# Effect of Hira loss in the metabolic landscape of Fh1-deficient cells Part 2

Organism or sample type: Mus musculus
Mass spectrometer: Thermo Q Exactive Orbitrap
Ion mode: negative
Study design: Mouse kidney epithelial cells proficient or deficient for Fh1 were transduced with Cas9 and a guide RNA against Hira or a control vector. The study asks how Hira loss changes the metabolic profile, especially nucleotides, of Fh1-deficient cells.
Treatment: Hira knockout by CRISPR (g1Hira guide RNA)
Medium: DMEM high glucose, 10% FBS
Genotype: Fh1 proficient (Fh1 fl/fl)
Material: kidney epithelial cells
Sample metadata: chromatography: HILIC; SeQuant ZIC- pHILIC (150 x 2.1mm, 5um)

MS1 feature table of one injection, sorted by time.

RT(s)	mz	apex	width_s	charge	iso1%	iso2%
646	173.045	2.0e5	25	-	-	-
646	277.050	2.0e5	9	-	-	-
646	209.078	1.9e5	6	-	-	-
646	310.130	1.5e5	12	-	-	-
646	767.145	1.5e5	6	-	-	-
646	444.199	1.4e5	10	-	-	-
646	684.085	1.3e5	9	-	-	-
646	873.192	1.2e5	6	-	-	-
646	265.148	1.1e5	9	-	-	-
646	342.168	1.1e5	6	-	-	-
646	153.072	9.3e4	24	-	-	-
646	189.041	9.1e4	15	-	-	-
646	126.056	9.1e4	5	-	-	-
646	199.072	8.3e4	11	-	-	-
646	211.001	6.7e4	7	-	-	-
647	653.141	7.6e5	7	1	21	-
647	404.054	4.7e5	22	1	19	-
647	517.165	4.5e5	22	1	26	-
647	120.046	1.4e5	29	-	-	-
647	324.094	1.3e5	9	-	-	-
647	243.088	1.2e5	14	-	-	-
647	102.020	1.1e5	29	-	-	-
647	203.056	1.1e5	13	-	-	-
647	199.098	9.8e4	33	-	-	-
647	431.092	9.2e4	5	-	-	-
647	104.046	9.1e4	10	-	-	-
647	245.103	8.3e4	24	-	-	-
647	202.072	7.9e4	16	-	-	-
648	304.061	4.6e5	16	-	-	-
648	321.088	3.3e5	21	-	-	-
648	306.106	2.6e5	21	-	-	-
648	305.928	2.6e5	11	-	-	-
648	306.011	1.9e5	11	-	-	-
648	306.229	1.6e5	7	-	-	-
648	254.079	1.3e5	16	-	-	-
648	153.036	1.3e5	5	-	-	-
648	152.002	1.2e5	7	-	-	-
648	550.112	1.1e5	6	-	-	-
650	245.078	4.7e5	11	-	-	-
650	386.004	4.6e5	9	-	-	-
650	388.001	4.0e5	10	-	-	-
650	406.002	3.7e5	10	-	-	-
650	143.046	1.2e5	5	-	-	-
650	177.034	1.1e5	15	-	-	-
650	403.061	9.6e4	7	-	-	-
650	125.900	9.0e4	7	-	-	-
651	305.045	6.5e5	19	-	-	-
651	76.521	5.2e5	15	-	-	-
651	288.067	3.2e5	14	-	-	-
651	246.062	1.0e5	10	-	-	-
651	153.067	7.5e4	10	-	-	-
652	824.250	2.1e5	19	1	44	-
652	343.995	1.4e5	11	-	-	-
652	262.087	1.3e5	9	-	-	-
652	228.099	1.2e5	12	-	-	-
652	478.081	8.9e4	6	-	-	-
652	260.089	8.9e4	7	-	-	-
652	254.062	8.6e4	12	-	-	-
652	135.541	8.2e4	5	-	-	-
653	78.959	1.4e5	6	-	-	-
653	129.541	1.3e5	15	-	-	-
653	160.007	1.2e5	7	-	-	-
653	171.078	9.7e4	7	-	-	-
655	306.091	6.2e5	20	-	-	-
655	418.070	2.7e5	11	-	-	-
655	121.041	2.6e5	52	-	-	-
655	100.041	1.7e5	112	-	-	-
655	225.099	1.5e5	10	-	-	-
655	305.934	1.3e5	19	-	-	-
655	310.078	1.2e5	9	-	-	-
656	274.105	4.0e5	10	-	-	-
656	306.223	2.1e5	15	-	-	-
656	153.533	9.5e4	11	-	-	-
657	146.029	7.9e5	9	-	-	-
657	809.157	5.8e5	10	1	32	-
657	146.094	4.8e5	9	-	-	-
657	110.985	4.2e5	11	-	-	-
657	80.965	3.9e5	180	-	-	-
657	146.036	3.6e5	10	-	-	-
657	257.078	2.4e5	9	-	-	-
657	543.115	2.3e5	10	-	-	-
657	258.039	1.8e5	10	-	-	-
657	338.067	1.3e5	19	-	-	-
658	293.100	8.2e5	10	-	-	-
658	168.028	7.7e5	14	-	-	-
658	383.084	1.8e5	9	-	-	-
658	78.959	1.3e5	5	-	-	-
658	315.069	1.2e5	7	-	-	-
660	117.019	7.3e5	52	-	-	-
660	129.020	4.9e5	11	-	-	-
660	295.094	2.7e5	12	-	-	-
660	245.971	2.4e5	12	-	-	-
660	128.031	2.2e5	6	-	-	-
660	335.076	2.0e5	6	-	-	-
660	361.102	2.0e5	7	-	-	-
660	248.078	1.7e5	9	-	-	-
660	169.066	1.2e5	14	-	-	-
661	357.134	8.2e5	11	1	17	-
661	475.113	5.6e5	12	1	22	-
661	131.035	2.3e5	116	-	-	-
